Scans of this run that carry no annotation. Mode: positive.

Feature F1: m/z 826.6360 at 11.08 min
158.9594 318
184.0753 539
226.9516 999
281.1933 363
362.9221 290
430.9148 272
766.4483 284
766.4831 312
767.4918 278
805.5573 590

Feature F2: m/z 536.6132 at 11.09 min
158.9641 210
162.9357 178
184.0709 201
199.0601 306
226.9380 169
276.1890 192
434.8905 210
489.3522 178
533.8503 201
536.6094 999

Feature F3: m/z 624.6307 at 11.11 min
158.9647 474
216.9194 999
218.9141 370
226.9550 956
311.2874 689
313.3191 422
339.3195 740
341.3574 370
352.8941 379
624.6247 887

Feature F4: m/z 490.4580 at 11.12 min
131.1350 431
147.0898 448
148.9288 396
158.9639 818
162.9356 456
181.0956 344
230.9300 680
277.1647 439
321.1444 422
490.4591 999

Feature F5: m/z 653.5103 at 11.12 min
122.1036 275
157.1062 281
158.9751 337
226.9492 410
242.9314 264
350.0463 264
446.2876 314
447.8941 258
596.3578 264
653.5113 999

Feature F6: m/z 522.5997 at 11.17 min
90.9784 119
175.9563 111
270.3105 121
298.3499 119
318.7612 114
411.1019 111
455.3465 106
489.8232 129
519.3359 114
522.5941 999

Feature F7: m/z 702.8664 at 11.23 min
226.9501 999
227.9537 126
294.6850 82
294.9390 181
362.9248 375
367.9189 79
374.9144 81
422.9166 65
658.4799 68
700.5765 108

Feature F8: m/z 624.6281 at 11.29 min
146.9843 221
158.9741 197
216.9206 225
226.9564 413
312.3061 291
339.2354 221
340.3582 614
366.9063 266
491.3470 205
624.6219 999

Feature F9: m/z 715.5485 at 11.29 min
159.1196 355
163.0702 429
226.9527 974
311.9286 355
339.2870 380
378.8956 421
577.5417 371
647.5605 999
649.5548 735
656.1596 438

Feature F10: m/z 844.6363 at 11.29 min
80.8774 310
184.0695 242
226.9525 999
265.9332 258
340.3683 247
362.9182 242
430.9113 326
488.8548 263
500.3644 247
766.4499 279

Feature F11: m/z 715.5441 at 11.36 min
158.9668 370
193.0920 370
226.9518 999
235.1369 385
242.9567 409
381.9413 401
516.8221 448
555.3519 433
647.5532 401
648.3583 401

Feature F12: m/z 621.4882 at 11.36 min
46.0484 484
179.1048 473
255.2266 599
340.3547 736
351.2016 494
432.9233 558
452.2116 536
619.4080 515
619.5023 704
621.4893 999

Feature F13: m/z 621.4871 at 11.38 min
216.9219 365
226.9473 393
236.1565 324
311.2968 372
312.2643 344
312.2964 351
340.3617 593
341.2941 379
409.2611 317
621.4819 999

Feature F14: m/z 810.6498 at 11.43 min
226.9512 718
257.2287 402
276.2398 490
362.9235 577
452.4016 999
453.4212 496
612.5685 469
631.5837 456
749.5019 409
792.6449 603

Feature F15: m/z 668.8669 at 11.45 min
81.8895 393
158.9598 338
193.0837 338
226.9509 999
430.9147 338
498.8979 330
566.8915 535
612.5493 354
665.4864 543
666.4514 425

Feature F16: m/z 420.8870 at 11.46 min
148.0009 260
158.9592 234
215.1026 272
226.9530 318
298.3415 260
377.2600 246
380.7682 246
402.2380 234
418.2060 240
419.2695 999

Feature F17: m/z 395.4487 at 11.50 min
133.9655 97
145.1044 90
245.0757 77
283.3283 88
327.1719 86
329.2366 94
330.2334 68
368.9503 101
393.2064 72
395.4480 999

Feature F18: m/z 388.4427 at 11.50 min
151.1461 117
167.0440 145
178.9930 115
185.9757 110
188.9905 110
197.9114 122
262.8097 112
323.1192 130
330.3491 102
388.4424 999

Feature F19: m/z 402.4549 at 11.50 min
255.2901 102
269.0043 99
283.2548 84
317.2788 121
331.2679 84
393.0723 87
400.2063 104
400.3575 106
400.9428 106
402.4556 999

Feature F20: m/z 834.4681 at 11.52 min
226.9510 760
354.8860 175
362.9249 608
430.9153 999
566.8917 169
634.8790 200
766.4714 782
767.4807 427
832.6238 266
832.7285 214

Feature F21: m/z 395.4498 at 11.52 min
78.8883 845
132.9865 980
184.0735 884
216.9207 961
256.2632 999
282.2076 864
325.1994 691
329.0630 595
393.2101 806
393.3006 787

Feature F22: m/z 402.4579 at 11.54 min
121.0291 107
125.1331 122
129.9919 139
139.1504 125
178.9634 125
233.1126 139
268.9549 168
276.3144 127
311.2981 96
402.4542 999

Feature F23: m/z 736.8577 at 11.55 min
184.0715 514
226.9502 999
266.1213 337
360.2610 313
362.9242 567
430.9107 573
465.2116 307
498.8928 266
665.5173 284
666.5046 438

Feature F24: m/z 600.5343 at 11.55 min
128.9486 346
193.0862 275
226.9495 999
243.9494 301
298.9167 346
301.3046 295
327.2253 275
348.8566 295
597.8744 333
600.5297 878

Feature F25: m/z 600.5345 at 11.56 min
133.1011 301
158.9632 340
216.9118 251
226.9506 463
294.9411 246
329.2505 268
425.3374 307
430.9013 234
516.4595 307
600.5345 999

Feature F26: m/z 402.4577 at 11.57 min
150.1742 171
261.0259 139
266.9754 142
276.8239 193
283.2686 215
301.1596 146
336.9534 109
349.2655 113
367.9265 160
402.4525 999

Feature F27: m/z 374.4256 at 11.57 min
245.9853 110
294.0503 195
297.0970 201
301.9160 30
307.0909 268
362.0558 299
374.4233 999

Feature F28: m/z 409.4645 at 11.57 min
123.1012 232
158.9615 237
193.0862 206
232.9062 216
263.3125 206
343.1371 211
401.9862 278
405.8797 247
407.1991 221
409.4607 999

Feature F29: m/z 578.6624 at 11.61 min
106.9525 335
124.1162 378
226.9566 699
269.9669 357
308.9106 350
343.2327 364
575.4895 521
576.6432 999
576.8917 357
578.6634 799

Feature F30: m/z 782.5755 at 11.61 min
121.1012 214
146.9870 283
179.1416 182
184.0740 999
207.9975 204
226.9520 502
362.9252 232
405.2938 264
641.5431 232
782.5693 270

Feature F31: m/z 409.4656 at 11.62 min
135.0022 358
179.0831 358
201.1588 297
209.0976 310
228.9557 304
270.3267 540
298.3407 405
407.1829 317
407.2832 290
409.4614 999

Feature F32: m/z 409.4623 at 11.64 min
95.0853 333
123.0526 423
135.0008 389
162.9457 264
226.9525 340
270.3163 284
271.1708 340
298.3426 284
299.3569 326
409.4587 999

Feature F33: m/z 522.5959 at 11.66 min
158.9618 253
181.9509 163
195.1038 192
230.8109 224
270.3206 151
407.2400 171
468.0869 184
492.2875 151
520.3596 216
522.5953 999

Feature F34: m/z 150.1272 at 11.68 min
106.0673 297
107.0741 177
119.0681 286
120.0680 245
120.0826 468
121.0841 255
133.0730 525
134.0967 437
135.1016 999

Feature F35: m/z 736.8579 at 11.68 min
184.0764 999
226.9576 641
362.9200 747
394.2954 599
402.4693 589
430.9119 999
465.2035 463
498.9027 473
666.5590 452
702.9124 463

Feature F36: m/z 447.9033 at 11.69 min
174.9320 706
175.9616 827
226.9515 827
242.9324 896
243.9441 775
251.0840 896
322.3115 999
357.2770 844
383.0030 741
446.3651 792

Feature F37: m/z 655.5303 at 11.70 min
165.0880 168
226.9501 560
227.9547 174
314.9126 154
362.9209 231
557.5091 171
589.4810 429
590.4836 168
591.4721 355
655.5249 999

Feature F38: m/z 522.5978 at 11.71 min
204.0352 99
226.9438 119
246.0976 102
258.8134 123
387.1828 143
476.3759 140
519.3020 160
519.4244 123
519.8506 119
522.5920 999

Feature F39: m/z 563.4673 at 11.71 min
119.0873 81
134.8646 69
158.9629 474
226.9495 999
248.0234 69
298.3456 314
355.1969 72
532.3826 77
561.3560 81
563.4633 86

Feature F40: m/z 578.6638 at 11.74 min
124.0431 310
148.0853 378
242.9311 297
262.2580 371
267.1865 310
277.1050 324
301.2147 310
535.0428 310
575.6168 297
576.6398 999

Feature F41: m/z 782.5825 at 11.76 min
158.9624 276
164.0061 208
164.1157 225
184.0752 999
226.9526 434
236.1499 238
334.2131 221
362.9237 391
405.2899 272
405.2975 230

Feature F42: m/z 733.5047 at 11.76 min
120.9655 341
159.8780 373
184.0713 809
213.0215 348
226.9517 999
270.9749 297
321.3225 322
321.9539 303
459.9837 335
498.9102 512

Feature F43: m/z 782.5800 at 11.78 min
158.9616 455
184.0725 999
226.9544 820
362.9251 658
405.2896 560
447.8934 463
723.4921 447
779.7837 430
780.5752 487
782.5688 439

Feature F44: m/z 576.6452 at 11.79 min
367.2517 223
371.1775 200
497.2861 182
521.3076 182
540.8004 245
573.4957 186
573.5401 191
573.8721 218
574.6268 472
576.6379 999

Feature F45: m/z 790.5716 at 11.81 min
158.9646 189
184.0756 355
184.1005 220
226.9522 999
270.9779 216
379.9171 197
447.9070 274
731.5007 340
732.4967 467
790.5674 405

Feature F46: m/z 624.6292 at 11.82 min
158.9653 507
174.1721 369
226.9516 945
231.9300 469
287.0733 430
340.3578 607
410.8157 346
453.1931 377
621.4235 599
624.6301 999

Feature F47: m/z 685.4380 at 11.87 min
185.1194 297
226.9496 519
276.9332 231
279.2749 207
420.8781 217
472.4642 231
681.5844 231
683.5153 269
683.6258 254
685.4335 999

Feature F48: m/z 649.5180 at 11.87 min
146.9838 308
158.9653 621
226.9498 551
227.9458 238
242.9193 443
294.9515 238
327.2219 243
345.2885 254
578.3406 248
649.5101 999

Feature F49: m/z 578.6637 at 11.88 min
106.9629 172
174.9393 188
226.9829 184
239.0905 205
264.0166 205
306.2481 233
372.1698 197
576.3954 311
576.5311 258
576.6407 999

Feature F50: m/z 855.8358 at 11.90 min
158.9645 450
226.9477 999
242.9241 619
339.2903 470
379.9206 539
430.9149 749
447.9010 879
540.8832 460
584.8973 460
853.7260 490

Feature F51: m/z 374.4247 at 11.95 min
143.8990 257
236.1285 250
264.1617 222
278.1787 166
283.2673 236
372.1616 291
372.2805 62
374.4194 999

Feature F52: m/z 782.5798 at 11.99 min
110.1479 351
184.0730 999
186.0791 333
226.9476 416
400.4604 280
405.2992 280
550.6411 274
556.8379 268
641.5434 291
719.5071 458

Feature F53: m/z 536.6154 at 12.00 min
158.9639 152
256.2567 159
283.2643 149
284.2963 149
380.4069 143
532.7729 162
533.3469 140
533.3928 143
534.3257 133
536.6135 999

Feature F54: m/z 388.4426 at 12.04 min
178.9887 93
250.9287 86
252.9681 46
261.2856 89
262.2993 89
289.9033 66
305.1309 66
321.2507 67
325.3312 51
388.4397 999

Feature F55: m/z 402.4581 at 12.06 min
129.9873 999
158.9590 318
226.9498 292
244.0736 389
283.2642 309
295.1494 371
298.3427 318
316.2339 336
341.1797 274
400.2572 256

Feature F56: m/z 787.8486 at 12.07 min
104.9911 434
158.9640 362
184.0705 999
226.9504 912
362.9318 586
377.7386 355
378.9087 340
420.8452 362
732.4777 405
753.4441 333

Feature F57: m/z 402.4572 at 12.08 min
129.9873 83
163.0677 112
268.2769 130
283.2609 97
293.1199 104
337.1761 112
363.2602 83
399.9351 90
400.3329 119
402.4545 999

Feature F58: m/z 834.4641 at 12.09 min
185.0976 170
226.9505 909
294.9341 260
362.9246 814
430.9115 999
498.9008 371
566.8765 176
702.8572 368
766.4661 365
770.8427 223

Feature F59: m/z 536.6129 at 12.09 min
107.9628 682
158.9647 815
187.1463 865
209.0747 865
226.9588 999
270.9189 666
274.2881 999
283.2508 782
285.0647 699
298.9153 666

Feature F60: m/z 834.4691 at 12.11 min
158.9620 155
184.0733 200
226.9503 477
362.9246 971
427.3081 169
430.9142 999
431.9108 191
498.8966 211
766.4695 685
767.4821 211

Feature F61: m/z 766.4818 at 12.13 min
135.0035 147
184.0751 379
226.9507 999
362.9258 665
430.9157 744
467.8116 167
498.1966 164
699.3769 153
742.4202 144
766.4717 402

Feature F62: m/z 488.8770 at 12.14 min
158.9611 403
185.0926 286
216.9208 245
218.9206 631
226.9520 999
307.1995 263
325.0457 234
362.9313 298
467.4160 245
487.3091 275

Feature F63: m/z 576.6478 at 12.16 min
158.9641 365
226.9531 455
242.9231 247
276.9369 264
291.2404 309
447.8952 253
545.2089 258
546.4077 421
573.4252 253
576.6461 999

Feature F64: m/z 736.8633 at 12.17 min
158.9615 395
226.9512 999
351.2121 322
362.9256 734
430.9104 621
498.9090 378
566.8949 451
667.5236 807
668.5374 401
734.5781 282

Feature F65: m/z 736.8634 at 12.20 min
158.9651 427
226.9494 887
233.1155 272
332.0024 262
362.9242 379
430.9137 305
566.8826 390
667.5228 999
668.5259 539
734.6058 299

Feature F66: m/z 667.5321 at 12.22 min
158.9649 257
158.9815 196
226.9507 850
293.9990 173
313.7875 207
362.9283 447
576.0034 186
665.4622 200
665.5287 305
667.5247 999

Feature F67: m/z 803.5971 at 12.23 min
119.9636 380
226.9529 999
294.9410 445
362.9278 438
406.1200 387
498.9078 432
668.5306 361
733.5298 432
743.4829 400
803.5852 522

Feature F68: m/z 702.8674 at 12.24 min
158.9635 133
159.9637 57
226.9503 999
227.9541 77
228.9529 68
294.9366 137
311.2526 55
362.9272 402
430.9157 229
476.2241 61

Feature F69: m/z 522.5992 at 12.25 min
158.9616 275
187.0674 238
226.9469 465
279.1519 222
320.8596 185
362.9344 238
407.1551 222
472.7711 248
490.8095 190
522.5948 999

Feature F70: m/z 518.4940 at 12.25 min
134.9963 407
217.0905 426
226.9514 657
250.8727 416
313.0272 361
388.9578 527
430.1091 490
505.1766 407
515.3709 389
518.4891 999

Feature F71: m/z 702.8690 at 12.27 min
158.9633 83
204.8771 48
226.9518 999
227.9510 98
229.0101 54
294.9394 146
362.9265 344
430.9120 166
637.5383 82
699.5912 60

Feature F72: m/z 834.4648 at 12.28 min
162.8368 131
226.9505 349
294.9354 156
362.9258 372
430.9179 999
431.9055 114
498.9008 433
566.8931 211
634.8825 165
766.4924 201

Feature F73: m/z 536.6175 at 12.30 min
148.0274 181
157.0992 169
209.1352 181
226.9550 230
255.0261 215
330.2438 188
331.1227 211
366.9110 184
488.3583 184
536.6124 999

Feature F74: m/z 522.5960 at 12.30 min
226.9538 308
272.9723 122
319.9055 161
387.1595 143
420.3275 126
447.2718 165
469.2919 191
519.4972 126
520.2863 178
522.5950 999

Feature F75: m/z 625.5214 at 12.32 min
160.9637 266
216.9278 333
226.9488 999
311.2925 348
341.3556 205
354.9003 251
412.2188 205
538.8168 205
592.5892 220
622.3849 451

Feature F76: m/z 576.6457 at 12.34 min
135.0490 206
158.9611 212
243.9363 212
309.1812 223
343.0550 233
436.8742 239
501.3867 212
502.8709 228
573.4872 239
576.6418 999

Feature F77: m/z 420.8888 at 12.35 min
122.8935 672
158.9636 737
226.9462 655
287.0992 770
321.1436 590
328.1965 655
405.1816 639
419.2013 720
419.2605 999
419.3093 982

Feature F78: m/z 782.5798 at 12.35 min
184.0711 999
185.0781 248
226.9524 365
242.9215 304
362.9231 330
378.2751 274
381.9318 261
430.9051 261
712.5267 230
782.5772 678

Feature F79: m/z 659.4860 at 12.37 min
227.9481 136
279.1843 142
301.2053 127
407.3064 136
560.4373 163
591.4970 999
592.4932 374
592.5934 151
593.4990 172
625.5668 133

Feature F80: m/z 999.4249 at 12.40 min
123.0901 166
164.0647 212
216.9292 186
226.9512 810
260.0979 173
294.9376 345
362.9249 999
363.9329 305
420.9470 176
430.9101 777

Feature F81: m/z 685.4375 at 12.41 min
342.0326 369
346.9980 360
362.9305 532
371.2723 385
409.0595 426
600.3232 491
617.3575 385
617.5136 966
618.5173 982
685.4396 999

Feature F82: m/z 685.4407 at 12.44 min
226.9534 324
277.1087 259
368.8965 286
410.8478 254
502.7523 275
617.5148 804
618.5045 319
683.5703 308
683.6295 427
685.4350 999

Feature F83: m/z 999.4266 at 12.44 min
158.9636 167
171.0858 180
183.9198 190
226.9516 999
249.1713 150
294.9355 775
362.9249 775
363.9356 177
430.9137 705
759.5555 187

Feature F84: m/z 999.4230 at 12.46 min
226.9504 917
226.9850 185
268.9618 201
270.9945 193
294.9345 629
362.9275 999
363.9241 275
430.9149 684
431.9470 189
669.3818 185

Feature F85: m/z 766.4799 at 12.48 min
47.9958 212
160.8149 220
175.9692 196
184.0733 819
226.9514 999
294.9385 481
362.9272 926
427.0574 200
430.9095 783
766.4837 424

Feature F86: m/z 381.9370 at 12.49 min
175.9555 138
212.2326 111
262.1902 151
266.1827 168
315.1876 114
322.3037 114
323.1791 114
363.2447 108
380.4196 289
381.9341 999

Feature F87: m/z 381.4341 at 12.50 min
123.0394 178
139.1105 235
158.9614 194
214.2512 235
221.8460 198
226.9527 186
248.2833 243
379.1778 226
379.2050 150
381.4323 999

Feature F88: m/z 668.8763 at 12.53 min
49.0487 241
158.9678 237
167.7925 246
226.9498 999
362.9305 275
430.9120 469
465.1429 208
465.1987 223
567.8982 223
573.1859 241

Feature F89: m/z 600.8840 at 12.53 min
158.9652 169
226.9500 999
294.9274 140
327.1785 187
338.0166 147
362.9216 442
366.8941 162
543.5186 151
564.8499 172
566.8804 244

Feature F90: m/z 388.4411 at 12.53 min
103.9584 120
178.9873 95
184.9785 105
262.8027 54
321.0768 90
321.2087 64
325.3283 103
356.3336 125
386.2597 68
388.4406 999

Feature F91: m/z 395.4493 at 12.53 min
158.9690 155
207.1580 141
268.2997 179
279.1119 141
296.0215 126
329.2552 132
367.2934 129
393.2091 366
393.2411 152
395.4450 999

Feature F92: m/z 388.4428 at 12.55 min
121.9628 181
221.9198 164
254.9716 140
262.7991 177
289.9069 107
298.3491 136
346.2827 123
371.1567 119
386.2512 123
388.4382 999

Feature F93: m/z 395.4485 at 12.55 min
121.9891 146
133.0963 124
158.9663 127
226.9528 135
261.0640 121
298.3437 138
353.2086 138
354.8028 141
370.8157 189
395.4490 999

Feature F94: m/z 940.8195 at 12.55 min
226.9501 817
232.9028 299
243.9552 335
362.9358 372
430.9105 999
504.1524 306
634.8745 350
759.7729 372
868.2289 306
905.7469 306

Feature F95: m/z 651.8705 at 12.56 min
106.9483 189
158.9613 198
160.9561 194
174.9389 288
226.9488 999
242.9226 459
308.1613 180
340.3420 220
416.3398 198
556.4989 234

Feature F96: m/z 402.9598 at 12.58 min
107.9669 204
135.0031 301
226.9587 291
259.0212 194
283.2581 208
400.2347 208
401.2672 388
401.3337 213
401.4458 227
402.9549 999

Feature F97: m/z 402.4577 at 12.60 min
129.9864 177
183.0980 181
199.0966 194
221.0708 172
255.3121 190
291.1620 190
298.3464 220
311.2984 194
347.4133 224
402.4568 999

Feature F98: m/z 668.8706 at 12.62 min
135.0564 231
158.9634 489
226.9497 999
242.9284 237
294.9343 216
362.9219 720
430.9242 405
432.9350 231
482.2675 289
566.8864 520

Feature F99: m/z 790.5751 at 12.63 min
158.9629 530
184.0729 627
226.9512 999
294.9377 378
362.9285 554
430.9211 408
731.4929 487
731.5305 493
787.6472 396
790.5734 615

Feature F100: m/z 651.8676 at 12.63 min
158.9584 321
158.9725 387
174.9340 306
226.9500 999
233.1886 372
243.9408 350
309.1297 321
329.2396 299
379.9104 357
407.1951 328

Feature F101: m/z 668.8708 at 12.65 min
158.9664 271
173.1261 254
226.9507 999
242.9190 254
404.9183 305
430.9088 581
498.8935 429
511.3731 277
638.8354 265
666.9996 271

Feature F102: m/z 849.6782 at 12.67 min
226.9483 999
253.2104 352
303.1990 468
362.9284 378
430.9088 416
440.3411 500
500.3673 871
501.3677 410
513.9039 371
756.6055 397

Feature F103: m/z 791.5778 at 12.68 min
87.8918 424
191.9986 424
226.9535 767
362.9199 999
402.3090 496
430.9133 583
447.9045 519
453.1880 567
498.8876 440
789.5979 559

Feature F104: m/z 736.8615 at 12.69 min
226.9471 999
226.9751 172
232.8878 165
362.9302 186
363.9279 165
426.2318 240
430.9091 530
463.2186 158
702.8738 236
734.4244 211

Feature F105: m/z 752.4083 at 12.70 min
226.9497 497
263.1692 274
378.2837 219
605.1668 228
617.4820 219
709.3838 894
709.5236 194
710.3828 999
711.3814 675
752.4162 194

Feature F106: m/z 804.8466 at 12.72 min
135.1141 417
226.9525 999
362.9254 695
409.9770 370
430.9101 417
469.9251 331
498.8889 490
634.8703 522
702.8631 476
802.5653 615

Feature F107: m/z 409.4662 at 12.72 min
158.9715 390
164.1310 423
195.0061 406
270.9875 432
298.3452 610
371.1534 440
372.1618 372
407.2029 381
407.2471 923
409.4625 999

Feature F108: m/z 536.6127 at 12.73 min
90.9821 191
135.1187 143
234.8924 156
265.9655 175
362.9342 143
366.9023 143
405.2147 169
508.7724 204
533.3787 149
536.6135 999

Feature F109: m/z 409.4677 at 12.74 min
136.0058 631
184.8894 473
193.1996 657
335.1450 526
365.0594 999
376.3407 775
389.2639 512
390.3438 473
402.2934 539
407.1992 512

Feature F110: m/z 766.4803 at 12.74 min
90.9746 111
93.0023 92
108.0786 125
184.0723 356
226.9504 999
227.9548 105
294.9391 141
362.9249 647
430.9143 229
695.5831 119

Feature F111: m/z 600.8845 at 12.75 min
136.1473 292
158.9639 999
226.9502 383
240.0448 357
245.7328 337
277.1781 298
332.9711 350
515.1813 318
543.3982 305
597.5294 383

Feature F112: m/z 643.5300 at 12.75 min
158.9616 495
167.0463 422
176.9311 412
226.9497 999
254.3214 504
360.8987 495
430.9014 339
576.3905 431
641.9415 477
643.5316 376

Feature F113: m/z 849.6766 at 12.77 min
133.1066 363
159.1170 356
216.9234 566
226.9490 999
331.2384 496
375.2918 388
440.3407 445
498.9029 516
500.3667 694
757.6156 522

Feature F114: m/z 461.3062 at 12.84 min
146.9788 531
158.9664 999
201.1305 541
219.0994 395
226.9530 759
257.9595 458
258.9572 354
458.2874 364
459.2289 354
459.3530 583

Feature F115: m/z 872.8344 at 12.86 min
226.9484 999
261.1446 252
271.1412 170
293.1843 188
362.9229 213
430.9155 317
634.8749 234
702.8570 224
806.5684 249
872.8362 180

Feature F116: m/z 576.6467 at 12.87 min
69.9380 175
133.9859 179
158.9689 192
226.9464 359
371.1583 312
374.2095 201
438.2855 175
462.3156 243
507.3061 205
576.6417 999

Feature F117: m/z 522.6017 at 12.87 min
121.0618 999
158.9664 787
181.9503 864
221.1503 672
228.9525 922
268.2994 749
283.0564 653
333.0868 634
345.2363 864
386.1694 711

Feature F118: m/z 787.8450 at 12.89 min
146.9787 410
152.9728 437
184.0747 678
226.9520 945
242.9245 999
243.9493 490
498.8878 437
607.4755 455
721.7209 544
732.5013 419

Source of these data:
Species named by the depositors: Bryozoan and Tunicates
MS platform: maXis
Study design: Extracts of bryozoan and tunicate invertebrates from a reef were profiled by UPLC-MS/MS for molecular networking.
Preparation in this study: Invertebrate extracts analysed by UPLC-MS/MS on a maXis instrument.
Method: UPLC-MS/MS, maXis
Material: invertebrate extract (bryozoan or tunicate)
Title: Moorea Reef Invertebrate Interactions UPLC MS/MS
